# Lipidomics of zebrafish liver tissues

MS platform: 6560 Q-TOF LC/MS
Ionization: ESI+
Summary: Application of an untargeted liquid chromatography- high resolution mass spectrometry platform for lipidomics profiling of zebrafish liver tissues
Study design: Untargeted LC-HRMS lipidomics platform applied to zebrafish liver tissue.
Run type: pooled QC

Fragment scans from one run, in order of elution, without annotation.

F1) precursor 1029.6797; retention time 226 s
104.1061 22
312.9235 21
485.2531 19
522.3585 15
542.3045 19
544.3380 100
550.3155 6
814.4943 9
1009.4963 5

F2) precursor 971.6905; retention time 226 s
62.0593 19
102.1329 20
117.0893 9
346.3348 19
468.3348 46
469.3356 8
485.3361 7
486.3480 24
487.3542 100
487.7962 5
658.4016 17

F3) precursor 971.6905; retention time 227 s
469.3418 18
485.3357 14
486.3461 100
487.3518 40
487.7919 3

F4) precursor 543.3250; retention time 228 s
60.0787 43
86.0959 25
104.1057 100
146.9326 37
199.1325 19
285.2421 15
430.7685 11
482.2122 8
485.2594 72

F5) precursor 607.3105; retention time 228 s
127.1221 48
220.1753 37
223.2048 58
307.2622 70
308.2652 100
309.2818 23
311.2895 20
546.2458 66
607.3065 15

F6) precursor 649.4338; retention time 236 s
184.0722 100
271.0566 16
307.0555 16
325.1414 10
347.1903 21
348.1983 25
349.2002 9
363.1813 4
467.3661 17
473.2675 15
649.4341 26

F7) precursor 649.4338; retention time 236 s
184.0745 100
347.1960 41
371.2258 35
405.1817 28
487.2048 38
568.2607 52
613.4761 55
633.4598 46

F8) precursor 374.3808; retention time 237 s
73.0463 100
74.0511 26
91.0556 9
232.0759 15
359.0654 12
359.0844 4
374.3813 9

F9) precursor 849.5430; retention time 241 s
76.0745 15
199.1368 5
307.2582 6
308.2643 11
791.4545 15
849.5334 100

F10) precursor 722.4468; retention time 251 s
184.0727 15
341.0132 4
373.2129 100
415.0330 9
559.2647 12
607.3926 6
624.5332 8
651.5754 9
722.4566 10

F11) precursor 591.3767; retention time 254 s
86.0947 100
87.0976 68
104.1069 60
337.2423 55
531.4014 35

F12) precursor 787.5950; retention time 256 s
145.0967 14
253.1911 20
267.2086 25
308.2671 8
399.3180 12
427.2433 26
542.2574 11
603.5256 16
637.5546 100
655.5672 93
673.5681 16
690.6027 6
729.3920 6

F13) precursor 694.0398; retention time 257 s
60.0509 33
73.0657 39
115.1101 20
117.0886 71
175.1335 70
184.0718 100
233.1772 30
477.4268 21
506.0592 31
511.3381 29
551.8335 27
556.2600 31
600.0980 42
600.2076 42

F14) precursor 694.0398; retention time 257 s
110.1010 33
117.0898 100
173.1541 24
184.0715 63
232.1603 41
232.2297 19
233.1700 32
291.2138 15
405.3207 34
407.3011 33
464.3918 16
593.8320 12
600.0984 22
694.0300 89

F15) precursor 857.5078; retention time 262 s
462.2961 13
539.1432 13
777.5574 10
799.4486 3
814.6229 15
857.4954 100

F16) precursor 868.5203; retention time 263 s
89.0585 45
199.1337 100
309.2797 71
405.2089 43
459.1784 60
506.1918 53
543.2867 72
628.8200 58
685.4463 84
786.6389 48
810.4425 87

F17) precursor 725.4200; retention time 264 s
71.0857 36
89.0582 100
179.1238 30
187.0725 42
341.1850 46
341.3340 24
369.1275 29
423.1765 35
477.3125 16
607.4952 32
643.4122 83
717.0032 99
717.5079 31

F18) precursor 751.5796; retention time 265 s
87.0443 35
115.1102 100
117.0908 30
159.1378 12
173.1526 62
176.1356 9
289.2426 19
291.2167 12
328.2357 27
351.1002 34
611.4606 14
641.3853 32
693.3699 40

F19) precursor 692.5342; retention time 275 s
283.2617 100
675.4935 37

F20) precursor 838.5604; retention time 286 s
184.0707 52
200.1706 21
758.5820 26
779.4958 17
802.5405 10
820.5464 12
821.5920 13
838.5553 100

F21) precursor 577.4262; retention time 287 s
104.1063 29
114.8906 8
184.0751 100
191.0262 14
305.2486 12
321.2135 5
559.3559 7

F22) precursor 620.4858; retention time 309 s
95.0857 100
277.1844 61
321.2483 41
337.2726 99
388.9406 99
585.4489 94

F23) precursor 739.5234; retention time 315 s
306.2776 100
439.2513 18
633.2508 25
721.5314 14

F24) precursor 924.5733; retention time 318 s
89.0574 23
173.1315 6
189.1592 14
586.2830 12
647.5057 100
648.5043 56
741.5160 4
924.5679 39

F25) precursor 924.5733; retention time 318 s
67.0550 34
229.1401 8
647.5013 100
908.5294 16

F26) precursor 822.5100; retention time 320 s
81.0692 7
146.9798 5
147.0660 6
184.0725 100
301.0120 7
307.2595 6
325.2681 12
355.0706 7
431.0942 7
520.2728 5
639.4358 9
763.4369 11
804.5511 39
805.5522 10

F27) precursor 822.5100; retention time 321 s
184.0735 36
357.0664 18
506.1004 10
544.1273 6
639.4323 7
803.1752 15
804.5549 100
805.5526 26

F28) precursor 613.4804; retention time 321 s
89.0596 21
207.0320 25
223.0622 68
224.0654 41
225.0630 13
266.9973 15
281.0495 93
282.0515 100
283.0489 59
297.0824 18
298.0812 13
355.0688 29
356.0709 65
357.0670 62

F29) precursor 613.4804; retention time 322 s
74.0503 13
223.0633 19
281.0509 100
282.0498 45
283.0471 31
297.0808 47
298.0830 49
299.0805 23
355.0698 61
356.0725 29
357.0692 24
505.0891 8
506.0838 15
507.0754 12

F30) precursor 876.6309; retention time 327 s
89.0578 13
599.5011 100
600.5069 14
615.5058 11
876.6397 27

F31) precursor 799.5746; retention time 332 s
117.0687 15
146.9808 37
147.0041 4
184.0739 100
356.2949 3
522.3592 8
616.4289 8
740.4392 10
799.5664 19

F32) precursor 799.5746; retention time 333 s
184.0738 100
305.8129 26
431.0673 41
503.3798 70
774.5090 11
781.5518 72
782.5524 39
799.5629 36

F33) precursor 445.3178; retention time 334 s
137.0588 96
207.7678 33
287.2294 33
320.2646 52
347.2523 36
385.3499 100
427.3548 80

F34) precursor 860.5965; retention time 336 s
184.0705 13
269.2252 9
313.2733 35
314.2754 5
409.1909 5
538.2879 13
600.5059 90
601.5190 90
675.5301 17
726.1324 10
802.5389 100

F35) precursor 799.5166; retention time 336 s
86.0948 98
98.9848 19
146.9807 22
147.0814 18
184.0708 100
265.1662 19
617.4542 34
740.4795 23
741.4449 55
741.7726 8

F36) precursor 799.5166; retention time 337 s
86.9057 26
363.2695 30
484.3342 37
741.4489 100
799.5139 33

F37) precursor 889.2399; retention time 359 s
95.0849 11
184.0721 26
191.1815 10
266.9984 5
281.0504 8
341.0214 6
355.0717 17
363.2889 5
429.0831 7
565.3118 10
628.5281 9
629.5532 100
830.5645 15
831.5763 23

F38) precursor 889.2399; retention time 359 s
159.1157 3
221.0825 4
341.0087 16
341.3072 3
355.0713 4
363.2845 4
429.0826 9
628.5321 8
629.5495 100
629.7043 4
630.8223 2
830.5663 12
831.5670 14
889.2285 4

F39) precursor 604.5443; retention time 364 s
223.9344 29
560.3775 100

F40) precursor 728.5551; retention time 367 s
146.9831 29
184.0729 100
669.4470 24

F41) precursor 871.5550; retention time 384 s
162.9530 100
790.5613 34
813.4794 33
871.5508 62

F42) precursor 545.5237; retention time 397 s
82.0630 22
165.1637 14
181.1582 10
264.2679 100
264.7654 3
282.2782 16

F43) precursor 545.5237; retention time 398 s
93.0675 6
264.2693 100
282.2755 30
516.5184 8
528.5148 6

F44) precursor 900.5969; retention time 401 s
95.0833 5
162.9567 5
184.0696 48
400.9823 15
612.7532 19
841.5165 45
842.5173 9
900.5928 100

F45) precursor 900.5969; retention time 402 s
184.0773 8
501.0667 4
797.5872 7
841.5201 5
900.5888 100

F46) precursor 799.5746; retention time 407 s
184.0727 100
185.0780 6
193.1930 5
198.0888 4
489.8175 6
602.5867 2
605.5516 4
659.5592 7
740.5229 2
741.4962 4
751.5172 3
788.6105 7

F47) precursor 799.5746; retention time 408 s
71.0854 5
184.0735 100
620.5847 10
718.1800 2
741.4875 3
751.5432 3
781.6404 9
788.6140 32
788.8560 4
789.6132 8
790.5228 8

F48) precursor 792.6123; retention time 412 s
98.9846 11
157.1006 11
184.0711 15
185.0771 8
186.9932 22
244.1701 12
354.2736 14
423.2911 9
550.4874 21
631.5815 9
651.5363 100
651.5936 8
652.5421 24
775.5585 16

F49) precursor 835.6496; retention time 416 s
71.0867 23
133.0880 11
184.0730 100
186.0749 32
518.4260 11
651.7616 5
652.5916 21
653.6013 16
776.5958 71
776.6598 18
777.5976 14

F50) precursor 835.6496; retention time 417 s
184.0747 18
381.1457 37
557.4506 18
652.6026 23
656.5983 21
672.6429 20
673.5573 5
695.5774 45
760.5799 19
776.5923 100

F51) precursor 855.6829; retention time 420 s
162.9536 41
543.4297 52
563.4716 74
590.4871 70
731.8622 11
796.5320 100
821.6485 34

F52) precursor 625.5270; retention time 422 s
99.0819 15
299.2629 8
325.2713 15
327.2884 10
339.2891 14
345.3015 15
367.3197 28
590.5327 22
591.5335 63
625.5190 100

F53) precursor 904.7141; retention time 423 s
127.0521 17
184.0719 100
185.1379 12
227.1288 19
239.1451 23
343.2975 30
567.4312 12
569.4532 21
597.4868 11
631.4254 11
786.6515 12
823.6293 15
887.6738 9
887.7314 10

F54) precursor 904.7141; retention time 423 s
157.1017 55
184.0734 85
255.1730 100
275.1930 39
467.2801 77
491.3593 33
503.3738 27
513.3911 60
543.4317 30
576.5080 29
589.4762 29
613.4713 46
727.5862 33
887.6939 74

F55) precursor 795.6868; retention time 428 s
110.1045 70
264.2672 100
282.2837 47
496.3953 59
497.0747 13
497.4099 18
498.3461 19
541.4230 32
606.5522 57
654.5505 72
791.2371 7
795.6829 65

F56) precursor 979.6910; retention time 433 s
103.0996 95
147.0674 16
355.0679 77
369.1199 27
383.2056 26
429.0940 100
429.2978 10
503.1089 22
603.5366 11
623.4642 23
963.2429 15

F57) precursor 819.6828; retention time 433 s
87.0406 100
313.2740 53
547.4778 22
593.5428 81
761.5799 46

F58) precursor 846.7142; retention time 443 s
184.0729 100
185.0791 8
186.0755 16
384.3742 6
414.8420 6
573.4922 5

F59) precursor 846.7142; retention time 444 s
184.0708 100
207.1731 63
559.5182 19
562.4464 16
618.5210 65
684.6730 10

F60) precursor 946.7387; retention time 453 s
199.1279 100
519.3987 15
603.5343 44
647.5517 37
930.7156 55
